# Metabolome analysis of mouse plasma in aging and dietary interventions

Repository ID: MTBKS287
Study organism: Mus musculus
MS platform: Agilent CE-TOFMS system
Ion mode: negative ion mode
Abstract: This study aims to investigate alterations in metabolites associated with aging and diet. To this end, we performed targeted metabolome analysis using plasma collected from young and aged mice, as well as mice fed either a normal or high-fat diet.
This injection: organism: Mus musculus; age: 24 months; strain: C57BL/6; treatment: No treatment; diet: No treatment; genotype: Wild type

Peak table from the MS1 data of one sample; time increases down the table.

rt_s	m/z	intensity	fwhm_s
399	59.895	8.2e3	5
399	119.988	6.0e3	7
400	120.536	3.7e3	5
400	124.036	2.6e3	77
401	58.914	3.8e3	5
401	106.025	2.3e3	17
401	94.991	1.5e3	15
401	60.690	3.3e3	6
401	60.926	2.7e3	4
402	60.184	6.7e3	29
402	77.022	1.7e3	13
403	120.472	3.8e3	7
403	121.201	2.2e3	6
403	118.337	2.0e3	5
404	59.868	8.6e3	7
405	152.059	1.8e3	6
405	92.705	1.4e3	3
405	137.047	2.1e3	127
405	121.471	1.7e3	7
405	121.598	1.6e3	10
406	60.931	2.6e3	5
407	58.793	4.1e3	7
407	118.172	2.1e3	5
407	118.971	1.7e3	10
408	118.432	1.9e3	5
408	118.476	1.9e3	16
409	118.084	1.9e3	7
409	61.655	1.5e3	7
409	65.997	1.4e3	25
411	92.218	4.2e3	5
412	61.550	1.6e3	4
414	94.992	1.4e3	5
415	60.116	8.7e3	7
415	194.989	2.4e3	12
415	141.014	1.3e3	7
415	91.037	2.7e3	8
415	77.021	2.4e3	5
415	121.772	1.4e3	4
416	58.802	4.1e3	7
416	682.030	1.5e3	3
416	92.705	1.3e3	5
417	59.922	7.7e3	15
417	118.679	1.7e3	4
417	123.993	2.1e3	6
417	118.198	1.9e3	3
417	61.687	1.6e3	7
418	119.962	7.0e3	5
418	65.998	1.4e3	11
419	120.779	3.0e3	9
419	62.121	1.4e3	6
420	106.021	2.1e3	16
420	118.010	1.9e3	5
421	120.549	3.6e3	5
421	120.702	3.1e3	8
421	61.655	1.6e3	10
421	91.033	1.5e3	5
422	120.485	4.0e3	6
422	58.870	4.0e3	4
422	682.021	1.6e3	24
423	121.445	1.8e3	4
423	121.586	1.6e3	7
424	60.759	2.9e3	3
425	60.881	2.6e3	5
425	92.481	2.1e3	7
425	61.322	2.0e3	6
426	61.149	2.6e3	6
426	123.989	1.9e3	11
426	61.893	1.4e3	6
426	121.727	1.4e3	5
427	120.990	2.4e3	7
427	60.211	6.2e3	5
427	118.927	1.8e3	7
428	92.448	2.3e3	4
428	121.419	1.8e3	7
429	59.797	1.0e4	7
429	120.243	5.3e3	8
429	60.401	4.7e3	6
431	92.341	3.1e3	4
431	60.786	3.0e3	5
431	62.028	2.4e3	4
431	121.566	1.6e3	7
431	60.428	4.4e3	7
431	60.627	3.6e3	5
432	61.172	2.4e3	5
432	152.064	2.2e3	41
433	344.977	1.4e3	90
434	122.036	2.9e3	8
435	61.536	1.6e3	5
435	150.044	1.5e3	6
435	60.704	3.2e3	7
436	121.670	1.5e3	7
436	61.884	1.3e3	9
437	60.473	4.1e3	6
437	121.855	1.5e3	5
437	60.184	6.6e3	7
437	120.319	5.0e3	9
437	120.651	3.2e3	7
437	121.227	2.2e3	6
437	61.299	2.1e3	8
437	61.563	1.7e3	7
